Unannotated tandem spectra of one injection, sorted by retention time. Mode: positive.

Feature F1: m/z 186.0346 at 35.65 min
major (>50%): 181.029 163.019 | moderate (15-50%): 88.023 | minor (<15%): 186.035 145.009 139.019 130.939 121.009 92.100 83.087 74.945

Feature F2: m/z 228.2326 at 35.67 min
major (>50%): 228.233 | minor (<15%): 147.067 129.056 83.087

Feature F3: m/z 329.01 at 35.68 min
major (>50%): 98.985 | moderate (15-50%): 174.993 | minor (<15%): 311.824 252.998 251.001 176.990 175.944 109.045 81.906 59.070 50.922

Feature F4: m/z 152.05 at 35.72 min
major (>50%): 152.048 | moderate (15-50%): 59.074 | minor (<15%): 134.061 107.086 58.066 52.957

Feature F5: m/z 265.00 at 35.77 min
major (>50%): 241.988 223.978 | moderate (15-50%): 256.004 | minor (<15%): 63.960

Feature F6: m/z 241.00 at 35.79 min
major (>50%): 232.004 213.993 | moderate (15-50%): 223.978 | minor (<15%): 161.042

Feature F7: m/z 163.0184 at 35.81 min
major (>50%): 163.019 | moderate (15-50%): 139.019 105.034 | minor (<15%): 140.954 136.950 121.008

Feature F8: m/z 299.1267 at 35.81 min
major (>50%): 187.002 | moderate (15-50%): 243.064 130.939 | minor (<15%): 291.925 196.088 168.118 153.014 129.056 126.119 67.086 57.071

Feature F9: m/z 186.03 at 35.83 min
major (>50%): 181.029 163.019 | moderate (15-50%): 88.022 | minor (<15%): 164.023 139.019 130.939 121.008 83.086 73.076

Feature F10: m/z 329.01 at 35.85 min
major (>50%): 98.985 | moderate (15-50%): 252.998 176.990 174.993 | minor (<15%): 251.002 179.182 61.945

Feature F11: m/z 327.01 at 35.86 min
major (>50%): 98.985 | moderate (15-50%): 251.000 174.993 | minor (<15%): 212.864 125.933

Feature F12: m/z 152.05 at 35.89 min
major (>50%): 152.048 | moderate (15-50%): 59.074 | minor (<15%): 126.458 97.824 90.600 69.111 58.066

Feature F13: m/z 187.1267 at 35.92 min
major (>50%): 187.127 88.023 | moderate (15-50%): 181.029 163.019 | minor (<15%): 182.033 164.022 142.070 130.940 100.874 83.087 57.071

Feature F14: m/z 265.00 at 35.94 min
major (>50%): 241.988 | moderate (15-50%): 256.004 223.978 | minor (<15%): 196.968 120.108 117.054 81.047

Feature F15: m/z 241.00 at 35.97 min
major (>50%): 232.004 213.994 | moderate (15-50%): 223.978 94.050 | minor (<15%): 214.875 59.933

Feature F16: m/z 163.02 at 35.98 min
major (>50%): 163.019 | moderate (15-50%): 105.034 | minor (<15%): 140.072 139.019 121.009 111.976 57.917 54.973

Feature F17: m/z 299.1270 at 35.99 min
major (>50%): 187.002 | moderate (15-50%): 130.939 | minor (<15%): 295.053 243.065 204.225 153.014 57.071

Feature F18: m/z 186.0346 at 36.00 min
major (>50%): 181.030 163.019 | moderate (15-50%): 88.023 | minor (<15%): 186.035 139.019 130.939 104.118 95.927 83.087 82.095

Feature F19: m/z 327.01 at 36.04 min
major (>50%): 98.985 | moderate (15-50%): 174.993 | minor (<15%): 251.003

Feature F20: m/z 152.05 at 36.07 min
major (>50%): 152.048 | moderate (15-50%): 59.074 | minor (<15%): 95.050 58.066 56.990 56.021

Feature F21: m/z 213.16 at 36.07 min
major (>50%): 213.161 88.077 | minor (<15%): 207.164

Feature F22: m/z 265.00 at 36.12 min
major (>50%): 241.989 | moderate (15-50%): 256.004 223.978 | minor (<15%): 180.963

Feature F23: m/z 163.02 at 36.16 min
major (>50%): 163.019 | moderate (15-50%): 139.019 105.034 | minor (<15%): 144.026 121.008 78.913

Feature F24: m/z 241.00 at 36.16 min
major (>50%): 232.005 213.993 | moderate (15-50%): 223.977 112.043 | minor (<15%): 63.899

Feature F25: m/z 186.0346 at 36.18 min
major (>50%): 181.029 163.019 | moderate (15-50%): 88.023 | minor (<15%): 182.032 130.939 121.062 121.009 105.049 83.087 78.108

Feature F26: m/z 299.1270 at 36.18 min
major (>50%): 187.002 | moderate (15-50%): 243.065 130.939 | minor (<15%): 153.015 57.071

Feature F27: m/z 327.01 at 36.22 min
major (>50%): 98.985 | moderate (15-50%): 251.002 174.993 | minor (<15%): 278.716 233.929 145.098 98.121

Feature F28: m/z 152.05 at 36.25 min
major (>50%): 152.048 | moderate (15-50%): 59.074 | minor (<15%): 95.086 84.916 58.066

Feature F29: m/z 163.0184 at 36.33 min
major (>50%): 163.019 | moderate (15-50%): 105.034 | minor (<15%): 139.019 121.009 52.983

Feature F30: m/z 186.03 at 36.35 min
major (>50%): 181.029 163.019 | moderate (15-50%): 88.023 | minor (<15%): 182.033 145.009 130.939 128.955 83.087 82.887 79.892

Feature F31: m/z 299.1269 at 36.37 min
major (>50%): 187.002 | moderate (15-50%): 243.065 130.939 | minor (<15%): 212.874 153.014 83.074 57.071 51.076

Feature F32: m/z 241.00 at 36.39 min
major (>50%): 232.004 213.993 | moderate (15-50%): 223.977 212.875 184.149 120.984 66.963 64.058 63.012

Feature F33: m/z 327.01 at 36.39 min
major (>50%): 98.985 | moderate (15-50%): 251.001 174.993 | minor (<15%): 273.765 109.043

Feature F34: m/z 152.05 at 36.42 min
major (>50%): 152.048 | moderate (15-50%): 59.074 | minor (<15%): 107.087 98.093 58.066

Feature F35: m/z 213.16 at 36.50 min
major (>50%): 213.161 88.077 | minor (<15%): 119.059 111.134

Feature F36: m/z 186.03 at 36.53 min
major (>50%): 181.029 163.019 | moderate (15-50%): 88.023 | minor (<15%): 121.008 114.847 83.087 57.071

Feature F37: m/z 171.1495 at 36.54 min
major (>50%): 171.150 | moderate (15-50%): 89.072 72.045 | minor (<15%): 114.962 83.086

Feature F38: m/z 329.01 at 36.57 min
major (>50%): 98.985 | moderate (15-50%): 174.993 | minor (<15%): 263.278 252.998 251.001 212.868 176.990 94.046

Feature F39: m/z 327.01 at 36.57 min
major (>50%): 174.993 98.985 | moderate (15-50%): 251.001 | minor (<15%): 143.900

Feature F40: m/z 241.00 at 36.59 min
major (>50%): 232.004 223.978 213.994 | moderate (15-50%): 238.017 54.051

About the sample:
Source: Mycobacterium_sp
MS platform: Q Exactive
Preparation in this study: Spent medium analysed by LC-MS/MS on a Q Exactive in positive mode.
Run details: treatment: bacterial isolate incubation in plant exudates; strain: URHB0044; material: spent medium; method: Q Exactive, positive mode, LC-MS/MS
Title: Avena isolates exudates uptake
